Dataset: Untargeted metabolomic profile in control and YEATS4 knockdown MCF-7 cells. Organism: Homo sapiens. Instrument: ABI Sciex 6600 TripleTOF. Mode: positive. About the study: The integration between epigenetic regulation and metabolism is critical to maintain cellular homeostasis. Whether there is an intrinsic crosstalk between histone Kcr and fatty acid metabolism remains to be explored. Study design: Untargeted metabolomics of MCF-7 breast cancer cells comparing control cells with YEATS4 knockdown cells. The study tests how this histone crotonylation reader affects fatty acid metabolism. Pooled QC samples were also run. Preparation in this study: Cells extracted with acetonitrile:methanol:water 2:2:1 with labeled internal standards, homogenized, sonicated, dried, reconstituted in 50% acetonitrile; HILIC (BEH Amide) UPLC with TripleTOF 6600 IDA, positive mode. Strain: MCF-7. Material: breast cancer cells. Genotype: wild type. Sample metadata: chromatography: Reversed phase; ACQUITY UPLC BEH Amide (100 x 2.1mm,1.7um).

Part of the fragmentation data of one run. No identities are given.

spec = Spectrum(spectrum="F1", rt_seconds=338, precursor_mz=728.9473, mz=[586.927, 624.737, 504.916, 356.926, 602.945, 438.926, 520.948, 120.004, 316.925, 398.943, 422.891, 544.890, 564.971, 668.938, 128.956, 234.922, 274.922, 482.976], intensity=[100, 68, 56, 39, 37, 32, 32, 19, 19, 19, 19, 19, 19, 19, 13, 13, 13, 13])

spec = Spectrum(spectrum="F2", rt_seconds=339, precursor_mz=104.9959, mz=[59.073, 44.053, 61.087, 45.031, 58.067, 60.082, 42.037, 42.990, 46.062, 48.056, 54.908, 55.032, 55.890, 56.898, 58.932, 61.957, 64.018, 70.074], intensity=[100, 50, 50, 25, 25, 25, 21, 21, 21, 21, 21, 21, 21, 21, 21, 21, 21, 21])

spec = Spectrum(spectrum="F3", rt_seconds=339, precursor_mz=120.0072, mz=[56.050, 58.066, 74.060, 102.093, 57.035, 59.075, 43.019, 60.083, 84.047], intensity=[100, 30, 27, 26, 20, 11, 4, 2, 2])

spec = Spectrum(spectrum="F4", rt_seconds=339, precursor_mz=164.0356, mz=[62.983, 105.043, 120.007, 60.080, 87.038, 123.076], intensity=[100, 3, 3, 2, 2, 2])

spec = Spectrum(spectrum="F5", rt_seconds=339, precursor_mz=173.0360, mz=[62.984, 70.069, 58.068, 64.961, 86.062, 87.032, 98.000, 107.061, 151.007, 43.938, 55.008, 55.927, 67.056, 68.052, 68.879, 70.965, 117.007, 117.996], intensity=[100, 40, 20, 20, 20, 20, 20, 20, 20, 17, 17, 17, 17, 17, 17, 17, 17, 17])

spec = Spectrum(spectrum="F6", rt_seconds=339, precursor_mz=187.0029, mz=[104.993, 117.994, 88.025, 104.040, 118.996, 128.951, 51.958, 53.072, 61.906, 62.040, 62.980, 64.011, 73.076, 74.011, 77.896, 119.999, 124.115, 127.038], intensity=[100, 6, 3, 3, 3, 3, 2, 2, 2, 2, 2, 2, 2, 2, 2, 2, 2, 2])

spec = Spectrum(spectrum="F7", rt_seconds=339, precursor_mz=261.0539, mz=[120.006, 164.033, 62.983, 84.046, 86.096], intensity=[100, 92, 46, 4, 4])

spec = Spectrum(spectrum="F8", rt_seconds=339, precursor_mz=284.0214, mz=[120.006], intensity=[100])

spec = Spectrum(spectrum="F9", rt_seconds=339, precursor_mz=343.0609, mz=[164.033, 120.006, 62.983, 128.956], intensity=[100, 63, 12, 4])

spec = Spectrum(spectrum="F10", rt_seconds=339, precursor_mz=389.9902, mz=[128.957, 164.032], intensity=[100, 3])

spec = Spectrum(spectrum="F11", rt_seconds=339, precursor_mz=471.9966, mz=[128.956, 307.985, 250.901, 268.901], intensity=[100, 6, 3, 3])

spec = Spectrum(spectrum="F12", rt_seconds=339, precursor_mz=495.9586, mz=[331.943, 316.938, 329.969, 234.933, 128.959, 347.981, 373.984, 352.007, 392.014, 56.915, 129.856, 164.037, 182.227, 217.001, 263.976, 265.960, 281.964, 291.994], intensity=[100, 90, 62, 62, 55, 16, 16, 12, 8, 4, 4, 4, 4, 4, 4, 4, 4, 4])

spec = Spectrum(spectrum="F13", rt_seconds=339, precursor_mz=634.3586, mz=[634.360, 128.957, 398.222, 617.326], intensity=[100, 1, 1, 1])

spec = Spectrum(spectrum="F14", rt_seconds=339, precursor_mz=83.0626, mz=[42.035, 83.064, 41.917, 56.054, 40.021, 43.045, 54.035, 66.038, 76.957, 41.028, 49.039, 52.984, 55.011, 58.013, 63.049, 68.921, 69.040, 71.018], intensity=[100, 8, 5, 5, 3, 3, 3, 3, 3, 2, 2, 2, 2, 2, 2, 2, 2, 2])

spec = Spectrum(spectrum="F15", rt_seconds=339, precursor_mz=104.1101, mz=[60.082, 58.065, 45.034, 44.050, 59.075, 104.108, 42.036, 57.892], intensity=[100, 67, 42, 39, 14, 12, 3, 3])

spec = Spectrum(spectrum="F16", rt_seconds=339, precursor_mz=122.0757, mz=[42.035, 54.035, 81.046, 80.051, 52.020], intensity=[100, 31, 26, 3, 2])

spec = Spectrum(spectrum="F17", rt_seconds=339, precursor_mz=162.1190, mz=[85.031, 60.083, 103.042, 43.019, 102.094, 57.034, 58.066, 59.074, 44.050, 45.058, 61.030, 41.041], intensity=[100, 81, 76, 72, 61, 17, 15, 9, 5, 3, 3, 3])

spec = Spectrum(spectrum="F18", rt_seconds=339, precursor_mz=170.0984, mz=[124.090, 83.063, 96.069, 109.080, 97.077, 81.045, 103.041, 68.051, 85.029, 56.050, 102.093, 60.084, 125.075, 107.061, 41.040, 95.062, 67.044], intensity=[100, 64, 25, 16, 16, 13, 12, 10, 9, 9, 6, 6, 5, 5, 3, 3, 2])

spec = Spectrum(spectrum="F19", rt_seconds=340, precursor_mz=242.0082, mz=[62.982, 120.007, 141.984, 98.980, 112.962, 117.991, 81.983, 84.083, 85.081, 116.073, 142.158, 144.925, 151.185, 159.994, 189.799, 197.112, 147.056, 147.835], intensity=[100, 77, 11, 6, 6, 6, 3, 3, 3, 3, 3, 3, 3, 3, 3, 3, 2, 2])

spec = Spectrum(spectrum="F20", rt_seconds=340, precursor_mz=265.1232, mz=[122.074, 144.053, 81.048], intensity=[100, 18, 8])

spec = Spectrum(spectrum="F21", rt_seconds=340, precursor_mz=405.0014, mz=[122.076, 144.053, 128.957, 81.048], intensity=[100, 24, 20, 7])

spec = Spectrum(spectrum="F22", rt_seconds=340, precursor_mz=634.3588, mz=[634.360], intensity=[100])

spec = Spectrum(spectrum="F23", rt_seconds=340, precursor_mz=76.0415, mz=[43.006, 47.015, 41.999, 44.016, 54.007, 58.807, 59.012, 60.745, 64.699, 73.230, 41.020, 45.932, 46.034, 49.954, 54.621, 55.014, 55.447, 56.568], intensity=[100, 100, 33, 33, 33, 33, 33, 33, 33, 33, 29, 29, 29, 29, 29, 29, 29, 29])

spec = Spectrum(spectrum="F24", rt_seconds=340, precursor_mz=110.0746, mz=[56.050, 82.053, 93.049, 83.063, 54.035, 65.892, 81.045, 41.929, 44.072, 45.008, 46.994, 48.057, 48.949, 51.969, 53.070, 58.969, 60.043, 60.944], intensity=[100, 60, 60, 40, 20, 20, 20, 17, 17, 17, 17, 17, 17, 17, 17, 17, 17, 17])

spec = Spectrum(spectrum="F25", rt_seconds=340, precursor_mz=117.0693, mz=[71.062, 82.032, 54.036, 55.019, 72.046, 44.013, 99.059, 42.032, 41.028, 43.029, 58.052, 59.073, 44.995, 57.034, 76.041, 82.932, 100.037, 46.004], intensity=[100, 76, 76, 71, 57, 55, 25, 19, 13, 13, 13, 13, 6, 6, 6, 6, 6, 5])

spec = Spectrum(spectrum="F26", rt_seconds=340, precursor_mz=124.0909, mz=[42.035, 56.053, 83.060, 95.062], intensity=[100, 3, 3, 3])

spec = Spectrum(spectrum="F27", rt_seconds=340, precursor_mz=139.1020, mz=[81.046, 42.035, 122.074, 54.035, 56.965, 80.051, 52.018], intensity=[100, 39, 36, 24, 8, 5, 3])

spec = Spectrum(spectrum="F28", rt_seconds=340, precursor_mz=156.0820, mz=[110.075, 96.059, 93.047, 83.060, 82.054, 81.048, 56.052, 66.035, 95.062, 68.050, 54.035, 69.047, 138.068], intensity=[100, 46, 43, 40, 17, 10, 7, 7, 6, 4, 3, 3, 3])

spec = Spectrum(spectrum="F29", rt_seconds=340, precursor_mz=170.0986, mz=[124.090, 83.063, 96.070, 81.046, 109.079, 97.077, 68.050, 56.049, 95.063, 125.074, 107.062, 67.045], intensity=[100, 57, 23, 16, 14, 12, 10, 8, 4, 4, 3, 2])

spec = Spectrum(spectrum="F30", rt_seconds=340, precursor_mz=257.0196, mz=[124.090, 120.006, 83.063, 62.982, 96.070, 110.075, 68.053, 81.049, 97.081, 109.080, 125.069, 141.994, 56.052, 58.010, 66.054, 95.057, 107.065, 112.961], intensity=[100, 34, 26, 21, 21, 16, 11, 11, 11, 11, 11, 11, 5, 5, 5, 5, 5, 5])

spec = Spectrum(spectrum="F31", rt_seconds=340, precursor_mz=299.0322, mz=[120.007, 81.045, 122.074, 151.105, 183.078, 123.084, 235.127, 59.068, 62.981, 128.959, 154.049, 163.104, 175.113, 93.040, 98.064, 110.080, 130.962, 134.074], intensity=[100, 24, 24, 24, 24, 19, 14, 10, 10, 10, 10, 10, 10, 5, 5, 5, 5, 5])

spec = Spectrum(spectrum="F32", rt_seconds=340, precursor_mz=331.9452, mz=[128.956, 164.033, 181.986, 62.983, 70.067, 141.992, 203.156, 234.929], intensity=[100, 4, 3, 3, 3, 3, 3, 3])

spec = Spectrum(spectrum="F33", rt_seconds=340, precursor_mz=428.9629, mz=[128.954, 234.922, 279.006, 234.057, 288.100, 331.951, 341.030, 52.020, 128.841, 141.987, 151.835, 164.032, 247.949, 262.979, 265.021, 266.958, 272.156, 287.966], intensity=[100, 32, 13, 8, 8, 8, 8, 4, 4, 4, 4, 4, 4, 4, 4, 4, 4, 4])

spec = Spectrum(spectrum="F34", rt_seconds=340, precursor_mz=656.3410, mz=[656.345, 128.957, 639.308, 371.933, 420.204, 437.908, 446.874, 477.902, 491.257, 534.923, 614.320, 626.316, 654.308], intensity=[100, 1, 1, 1, 1, 1, 1, 1, 1, 1, 1, 1, 1])

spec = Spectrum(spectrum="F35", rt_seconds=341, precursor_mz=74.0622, mz=[56.050, 42.043, 43.938, 53.715, 57.049, 71.043, 74.062, 43.019, 48.976, 53.911, 54.781, 56.212, 57.847, 58.031, 58.817, 59.865, 60.278, 60.434], intensity=[100, 50, 50, 50, 50, 50, 50, 43, 43, 43, 43, 43, 43, 43, 43, 43, 43, 43])

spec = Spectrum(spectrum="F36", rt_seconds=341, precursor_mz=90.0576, mz=[44.050], intensity=[100])

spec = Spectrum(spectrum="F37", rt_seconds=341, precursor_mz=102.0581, mz=[58.065, 56.049, 41.041, 42.033, 43.055, 46.996, 44.050, 59.071, 61.030, 67.943, 72.045, 85.041, 44.955, 54.995, 62.999, 66.937, 69.018, 69.922], intensity=[100, 59, 23, 18, 12, 12, 6, 6, 6, 6, 6, 6, 5, 5, 5, 5, 5, 5])

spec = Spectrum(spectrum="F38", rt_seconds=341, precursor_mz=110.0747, mz=[56.051, 83.059, 82.055, 69.046, 81.043, 93.046, 103.955, 43.045, 44.050, 48.041, 48.988, 51.044, 51.906, 54.037, 54.976, 64.975, 66.036, 67.054], intensity=[100, 60, 40, 20, 20, 20, 20, 17, 17, 17, 17, 17, 17, 17, 17, 17, 17, 17])

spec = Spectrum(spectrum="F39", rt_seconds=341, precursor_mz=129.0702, mz=[83.063, 56.050, 66.036, 84.967, 61.974], intensity=[100, 28, 11, 6, 6])

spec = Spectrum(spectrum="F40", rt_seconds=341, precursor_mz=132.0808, mz=[44.050, 43.029, 68.051, 86.061, 83.064, 90.058, 41.041, 58.068, 72.059, 42.036, 56.051, 62.933], intensity=[100, 39, 32, 21, 16, 5, 4, 3, 3, 3, 3, 3])

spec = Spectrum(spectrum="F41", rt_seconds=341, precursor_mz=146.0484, mz=[115.030, 86.062, 45.035, 69.035, 128.033, 58.067, 62.932, 72.080, 73.999, 87.048, 114.029, 146.052, 43.020, 56.048, 65.039, 68.054, 77.041, 82.064], intensity=[100, 96, 58, 58, 58, 39, 39, 39, 39, 39, 39, 39, 19, 19, 19, 19, 19, 19])

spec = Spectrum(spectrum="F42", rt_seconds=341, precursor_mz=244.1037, mz=[72.083, 70.070, 114.063, 127.091], intensity=[100, 3, 3, 3])

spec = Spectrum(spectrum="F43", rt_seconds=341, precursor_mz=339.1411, mz=[339.146, 309.130, 252.114, 282.118, 72.084, 120.004, 336.282, 70.070, 105.018, 131.144, 148.049, 159.989, 162.018, 185.068, 192.970, 195.028, 196.002, 199.016], intensity=[100, 21, 16, 16, 12, 12, 8, 4, 4, 4, 4, 4, 4, 4, 4, 4, 4, 4])

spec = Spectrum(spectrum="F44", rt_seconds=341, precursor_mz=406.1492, mz=[406.150, 120.004, 388.137, 128.959, 144.928, 153.003, 217.979, 244.087, 262.016, 305.096, 50.967, 60.929, 65.097, 75.924, 82.035, 96.044, 116.073, 159.998], intensity=[100, 12, 12, 8, 8, 8, 8, 8, 8, 8, 4, 4, 4, 4, 4, 4, 4, 4])

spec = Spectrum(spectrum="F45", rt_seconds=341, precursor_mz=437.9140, mz=[340.895, 128.961, 287.942, 406.150, 234.929, 250.957, 305.958, 331.971, 42.980, 53.064, 96.128, 115.933, 120.083, 126.031, 129.960, 174.057, 183.036, 241.117], intensity=[100, 58, 47, 35, 23, 23, 23, 23, 12, 12, 12, 12, 12, 12, 12, 12, 12, 12])

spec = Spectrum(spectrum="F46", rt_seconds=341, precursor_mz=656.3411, mz=[656.341, 654.308, 128.957, 340.898, 378.184, 474.428, 491.254, 509.236, 626.319, 638.345, 639.329, 90.037, 164.035, 203.927, 227.024, 256.727, 277.828, 287.959], intensity=[100, 2, 1, 1, 1, 1, 1, 1, 1, 1, 1, 1, 1, 1, 1, 1, 1, 1])

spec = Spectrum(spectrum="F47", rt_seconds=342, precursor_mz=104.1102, mz=[60.083, 58.067, 45.036, 44.052, 104.114, 59.074, 41.998, 41.029, 43.024, 45.903, 46.978, 60.975, 62.932, 64.899, 71.075, 76.893, 77.054, 82.989], intensity=[100, 55, 35, 22, 14, 11, 6, 3, 3, 2, 2, 2, 2, 2, 2, 2, 2, 2])

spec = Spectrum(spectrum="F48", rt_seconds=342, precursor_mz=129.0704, mz=[83.063, 56.050, 66.036, 84.965, 61.975], intensity=[100, 24, 7, 4, 3])

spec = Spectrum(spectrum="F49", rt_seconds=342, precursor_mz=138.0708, mz=[83.063, 56.050, 96.058, 42.034, 61.975, 66.038, 110.077, 54.040, 59.072, 69.045, 77.041, 84.968, 93.072, 94.067, 121.046, 41.039, 43.032, 50.062], intensity=[100, 17, 13, 5, 5, 5, 5, 3, 3, 3, 3, 3, 3, 3, 3, 2, 2, 2])

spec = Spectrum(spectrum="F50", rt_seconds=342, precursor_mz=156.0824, mz=[96.058, 110.075, 83.062, 93.046, 69.046, 82.054, 81.046, 138.069, 68.052, 97.064, 42.034, 95.066, 56.049], intensity=[100, 26, 23, 12, 9, 7, 4, 3, 3, 3, 2, 2, 2])

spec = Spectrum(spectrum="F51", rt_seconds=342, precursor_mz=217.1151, mz=[96.059, 120.007, 98.980, 110.075, 83.062, 69.049, 45.037, 55.053, 56.050, 86.004, 93.049, 95.057, 97.067, 111.048, 113.067, 138.069, 181.026, 217.115], intensity=[100, 29, 23, 23, 18, 12, 6, 6, 6, 6, 6, 6, 6, 6, 6, 6, 6, 6])

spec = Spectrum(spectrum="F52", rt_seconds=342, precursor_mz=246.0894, mz=[120.007, 62.982, 164.035, 70.065, 113.991, 116.073, 152.059, 182.064, 55.046, 72.090, 82.067, 88.047, 93.900, 100.077, 115.030, 117.990, 123.055, 130.093], intensity=[100, 72, 52, 30, 4, 4, 4, 4, 2, 2, 2, 2, 2, 2, 2, 2, 2, 2])

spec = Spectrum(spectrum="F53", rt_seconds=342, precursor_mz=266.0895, mz=[122.074, 123.078, 144.053, 145.057, 81.048, 72.083, 82.049, 128.956, 42.034], intensity=[100, 77, 21, 18, 15, 7, 4, 4, 4])

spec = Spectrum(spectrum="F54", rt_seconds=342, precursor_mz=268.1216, mz=[123.075, 122.074, 141.987, 147.051, 81.045, 136.064, 144.053, 146.052, 82.049, 145.060, 223.981, 42.037, 72.082, 117.990, 118.996, 124.079, 128.954, 160.001], intensity=[100, 78, 34, 14, 11, 11, 11, 11, 8, 8, 8, 5, 5, 5, 5, 5, 5, 5])

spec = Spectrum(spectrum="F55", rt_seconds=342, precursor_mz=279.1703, mz=[149.027, 57.069, 201.052, 123.075], intensity=[100, 10, 9, 3])

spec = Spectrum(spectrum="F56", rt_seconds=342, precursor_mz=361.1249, mz=[361.120, 149.024, 217.061, 331.121, 128.957, 279.100, 173.097, 177.040, 254.973, 264.033, 315.156, 57.072, 88.005, 157.964, 175.972, 201.054, 247.047, 256.070], intensity=[100, 86, 69, 69, 51, 51, 34, 34, 34, 34, 34, 17, 17, 17, 17, 17, 17, 17])

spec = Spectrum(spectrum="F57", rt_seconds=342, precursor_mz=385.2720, mz=[385.268, 368.242, 70.069, 128.953, 157.119, 229.164, 169.105, 220.983, 255.153, 62.986, 112.092, 116.071, 175.134, 183.150, 252.138, 254.168, 274.086, 65.940], intensity=[100, 96, 77, 68, 54, 54, 41, 41, 41, 27, 27, 27, 27, 27, 27, 27, 27, 14])

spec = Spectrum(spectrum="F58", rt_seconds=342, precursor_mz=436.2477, mz=[436.254, 329.964, 362.708, 128.956, 147.081, 247.956, 272.149, 287.165, 401.197, 70.069, 86.104, 115.086, 143.123, 229.164, 385.271, 89.009, 91.042, 97.062], intensity=[100, 42, 42, 33, 25, 25, 25, 25, 25, 17, 17, 17, 17, 17, 17, 8, 8, 8])

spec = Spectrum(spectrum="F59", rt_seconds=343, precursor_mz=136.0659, mz=[119.038, 136.067, 92.026, 109.014, 65.039, 67.029, 94.045, 48.934, 55.027, 58.065, 59.077, 62.992, 72.083, 79.026, 91.061, 111.108, 41.921, 47.955], intensity=[100, 54, 24, 7, 5, 5, 5, 2, 2, 2, 2, 2, 2, 2, 2, 2, 2, 2])

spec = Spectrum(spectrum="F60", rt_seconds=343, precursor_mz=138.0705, mz=[96.058, 119.036, 42.035, 69.043, 136.067, 68.025, 79.967, 92.029, 95.070, 43.029, 44.049, 55.960, 56.960, 60.052, 61.929, 66.004, 68.889, 73.108], intensity=[100, 47, 24, 24, 24, 12, 12, 12, 12, 10, 10, 10, 10, 10, 10, 10, 10, 10])
